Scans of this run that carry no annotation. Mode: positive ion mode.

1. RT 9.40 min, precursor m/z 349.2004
81.070:45 93.070:45 95.085:45 107.086:54 109.065:59 119.085:50 133.101:49 189.127:44 331.190:70 349.205:100

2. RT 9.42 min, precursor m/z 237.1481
121.101:37 133.101:41 141.054:85 159.117:78 161.132:63 173.132:58 177.127:58 205.122:66 219.138:100 237.148:84

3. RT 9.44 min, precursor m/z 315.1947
81.070:12 95.085:11 105.070:12 107.085:20 145.101:13 171.118:12 231.101:16 269.156:12 297.184:29 315.194:100

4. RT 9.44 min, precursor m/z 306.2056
84.081:16 95.049:14 119.086:14 126.091:17 133.101:13 156.102:19 161.096:18 187.112:19 211.148:14 229.159:100

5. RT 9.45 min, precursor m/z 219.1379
131.085:5 145.101:5 151.075:4 159.117:17 177.091:12 187.111:11 190.099:6 191.143:5 204.115:9 219.138:100

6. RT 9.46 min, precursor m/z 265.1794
131.085:6 145.101:24 159.117:23 191.106:17 201.163:26 205.122:11 219.138:6 219.174:8 247.169:100 265.180:9

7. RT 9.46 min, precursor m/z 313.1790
83.049:23 169.101:43 183.116:25 197.096:22 225.163:20 229.122:68 253.158:66 267.174:18 295.168:37 313.177:100

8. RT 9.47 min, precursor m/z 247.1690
119.085:18 131.085:18 145.101:41 159.117:35 187.112:19 187.148:17 191.106:19 201.163:33 229.159:25 247.169:100

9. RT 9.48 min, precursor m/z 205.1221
91.054:14 105.070:19 119.085:11 131.085:45 144.093:9 149.096:10 159.117:94 177.127:9 187.111:18 205.122:100

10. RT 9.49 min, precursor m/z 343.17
106.065:2 132.044:100 150.055:6 178.086:6 225.102:3 251.081:23 269.092:2 297.123:19

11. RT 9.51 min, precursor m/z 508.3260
86.096:5 104.107:100 132.102:25 178.107:5 508.327:77

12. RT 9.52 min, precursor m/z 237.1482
119.085:32 121.101:41 131.085:36 159.117:100 161.132:79 177.128:34 191.143:34 205.122:82 219.138:93 237.147:59

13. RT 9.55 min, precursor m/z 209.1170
93.070:4 107.085:6 121.101:4 135.080:3 145.101:4 149.096:3 153.091:5 163.112:6 191.106:100 209.117:15

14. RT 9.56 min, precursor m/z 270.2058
81.070:14 83.086:100 97.101:11 104.070:7 139.148:43 167.143:3 224.165:1 270.206:5

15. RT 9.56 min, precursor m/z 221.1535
105.070:4 119.085:8 133.101:12 147.117:9 151.075:8 161.096:5 161.132:34 175.112:5 175.148:4 221.153:100

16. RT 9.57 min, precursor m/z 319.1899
107.086:26 109.101:25 119.086:24 121.101:31 133.101:22 145.101:25 159.116:27 301.179:57 301.215:23 319.189:100

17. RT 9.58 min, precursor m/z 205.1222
105.070:14 107.085:12 119.085:15 131.085:21 145.101:19 147.080:14 159.117:43 163.112:24 187.111:39 205.122:100

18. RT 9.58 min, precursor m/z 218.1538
106.065:4 118.065:3 120.044:100 130.065:5 148.112:4 156.081:3 158.096:13 171.104:8 200.143:37 218.154:57

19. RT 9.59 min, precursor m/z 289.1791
95.086:21 119.086:22 133.101:25 145.101:24 159.117:22 173.096:22 229.158:27 243.173:24 271.169:57 289.179:100

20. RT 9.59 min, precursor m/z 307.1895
121.101:34 133.101:20 167.070:100 189.127:24 229.158:20 243.174:24 247.169:19 271.168:21 289.179:82 307.189:46

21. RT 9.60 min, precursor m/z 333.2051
93.070:13 95.085:14 107.085:15 119.085:12 159.117:12 269.190:13 287.200:21 297.185:15 315.195:33 333.205:100

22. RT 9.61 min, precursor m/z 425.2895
81.070:12 93.070:11 95.049:29 109.065:9 109.101:100 121.101:9 123.117:9 155.070:34 159.117:10 193.158:12

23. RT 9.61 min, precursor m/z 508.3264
86.096:3 95.086:1 104.107:100 119.086:1 132.102:19 508.327:68

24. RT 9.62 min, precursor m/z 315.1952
93.070:12 107.085:11 121.101:13 133.101:11 145.101:11 159.117:12 171.117:12 269.189:13 297.184:34 315.194:100

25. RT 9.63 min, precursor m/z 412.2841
81.070:30 93.070:32 95.086:27 96.081:45 112.076:100 119.086:44 145.101:28 147.116:36 204.101:31 394.275:48

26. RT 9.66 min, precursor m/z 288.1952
88.076:34 106.086:65 148.112:20 167.143:4 216.138:12 227.200:15 228.138:4 242.190:6 270.184:9 288.195:100

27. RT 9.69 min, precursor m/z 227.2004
83.086:31 95.085:98 107.085:38 109.101:100 121.101:71 123.117:47 135.117:53 149.132:67 151.148:96 191.179:80

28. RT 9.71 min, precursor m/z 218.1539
94.065:8 106.065:7 107.085:8 120.044:29 125.096:63 146.096:40 162.128:7 172.111:8 200.143:31 218.154:100

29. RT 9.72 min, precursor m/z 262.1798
93.057:2 94.065:2 118.065:1 132.081:2 146.096:4 150.091:1 188.143:30 206.154:100 262.180:18

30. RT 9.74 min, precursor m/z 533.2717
93.070:8 95.085:9 107.086:11 109.065:9 109.101:8 133.101:11 145.101:8 159.117:10 374.305:11 533.271:100

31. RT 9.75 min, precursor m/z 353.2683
85.101:100 95.086:12 105.070:12 159.117:14 161.132:14 173.132:15 185.132:13 287.237:21 299.236:20 317.247:31

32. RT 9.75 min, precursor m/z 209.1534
99.044:28 107.085:55 109.101:60 111.117:59 121.101:36 123.117:61 153.091:78 163.148:30 191.143:30 209.153:100

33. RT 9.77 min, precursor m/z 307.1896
95.085:36 97.065:33 107.085:21 113.096:65 119.085:19 155.106:100 185.132:22 261.185:65 289.180:42 307.189:44

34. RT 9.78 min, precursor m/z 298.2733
81.070:9 93.070:8 95.085:11 107.085:6 109.101:8 119.086:7 137.096:17 179.107:6 250.253:8 280.263:100

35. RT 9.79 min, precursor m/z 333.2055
81.070:21 91.054:37 95.085:22 107.085:23 109.101:23 149.132:22 167.143:48 287.200:23 315.195:39 333.206:100

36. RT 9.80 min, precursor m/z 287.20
151.112:30 157.101:19 159.117:20 171.117:18 185.133:17 227.143:19 241.158:18 269.154:21 270.178:26 287.200:100

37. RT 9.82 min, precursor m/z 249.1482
85.065:86 119.085:14 121.028:12 149.060:100 161.096:13 175.112:26 189.127:20 217.122:22 231.137:19 249.147:51

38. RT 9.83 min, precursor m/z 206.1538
93.057:15 94.065:12 104.049:9 118.065:13 132.081:21 146.096:28 158.096:5 159.104:10 188.143:100 206.154:48

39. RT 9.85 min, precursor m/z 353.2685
95.085:48 105.070:53 107.086:67 109.101:100 119.085:59 121.101:56 145.101:47 175.148:52 287.237:56 317.246:54

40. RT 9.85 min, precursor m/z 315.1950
81.070:14 107.085:14 109.101:12 121.101:11 145.101:11 149.096:11 157.101:12 269.190:17 297.184:32 315.195:100

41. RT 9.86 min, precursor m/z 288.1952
125.096:29 146.096:8 167.143:100 172.112:17 185.153:8 200.143:93 204.102:6 218.154:56 242.190:23 260.200:22

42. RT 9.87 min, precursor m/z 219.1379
89.060:43 121.101:18 131.085:17 145.101:20 159.117:27 161.132:26 173.133:31 201.127:65 201.163:19 219.138:100

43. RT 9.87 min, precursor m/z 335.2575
95.085:77 107.085:67 109.101:82 119.085:79 121.101:60 145.101:64 173.132:80 187.148:60 287.236:100 317.247:64

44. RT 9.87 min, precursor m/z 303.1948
95.085:12 107.086:14 123.080:14 133.101:13 149.059:18 151.075:19 173.132:12 189.127:12 285.184:22 303.195:100

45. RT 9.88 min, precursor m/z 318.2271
81.070:3 83.086:2 95.085:10 109.101:3 111.117:18 113.096:3 151.148:10 169.159:100 171.100:1 217.104:2

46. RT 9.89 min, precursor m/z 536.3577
86.096:5 104.107:100 132.102:23 178.107:6 536.358:81

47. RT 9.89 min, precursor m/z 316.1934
127.057:8 135.117:9 138.128:9 149.060:20 150.063:19 169.104:100 186.131:28 215.110:97 232.136:58 270.188:10

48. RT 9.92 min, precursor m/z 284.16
111.080:20 186.128:18 210.127:6 228.138:11 237.115:8 242.154:5 252.138:7 266.154:100 266.215:5 284.164:80

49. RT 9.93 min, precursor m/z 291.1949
95.085:15 107.085:15 119.085:14 133.101:19 135.080:19 155.106:16 170.162:18 191.143:100 273.184:33 291.195:79

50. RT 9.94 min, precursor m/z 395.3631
93.070:7 95.085:8 107.086:9 109.101:8 119.085:8 121.101:7 145.101:7 197.201:53 377.352:32 395.363:100

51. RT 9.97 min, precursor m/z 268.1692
105.033:27 106.037:22 107.085:3 143.086:4 149.060:70 150.063:100 169.102:3 212.143:34 227.142:10 268.170:66

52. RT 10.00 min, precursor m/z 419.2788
95.085:3 97.101:5 107.085:4 125.096:4 135.080:4 137.096:3 181.122:34 209.117:43 321.169:8 419.280:100

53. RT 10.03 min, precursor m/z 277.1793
81.070:40 121.101:41 133.101:42 147.044:81 159.117:41 165.055:100 203.107:42 221.117:58 259.169:51 277.180:85

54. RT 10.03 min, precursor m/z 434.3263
93.070:3 112.112:100 164.143:2 177.127:3 266.210:1 398.305:4 416.316:25 434.326:65

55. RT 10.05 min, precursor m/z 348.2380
81.070:28 83.086:2 85.065:2 95.085:100 109.101:31 151.148:55 169.158:1 211.169:9 271.190:8 316.227:2

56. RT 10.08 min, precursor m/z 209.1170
93.070:8 105.070:7 107.085:11 121.101:7 135.080:6 145.101:10 153.091:8 163.112:40 191.106:100 209.118:33

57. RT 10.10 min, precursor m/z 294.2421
81.070:31 93.070:25 95.049:27 105.070:22 107.085:55 125.096:23 151.112:43 170.117:100 259.205:24 277.215:96

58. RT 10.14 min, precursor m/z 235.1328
95.085:6 119.085:7 133.065:10 147.080:7 175.075:13 175.111:9 175.148:6 179.070:7 217.122:100 235.133:39

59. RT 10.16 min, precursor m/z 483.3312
83.049:43 95.085:41 107.085:34 121.101:32 125.060:100 133.101:33 135.117:42 143.070:56 447.309:36 465.321:67

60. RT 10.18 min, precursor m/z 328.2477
81.070:4 83.086:2 95.085:2 107.086:3 123.117:17 125.096:32 141.127:100 153.091:7 171.101:10 279.231:2
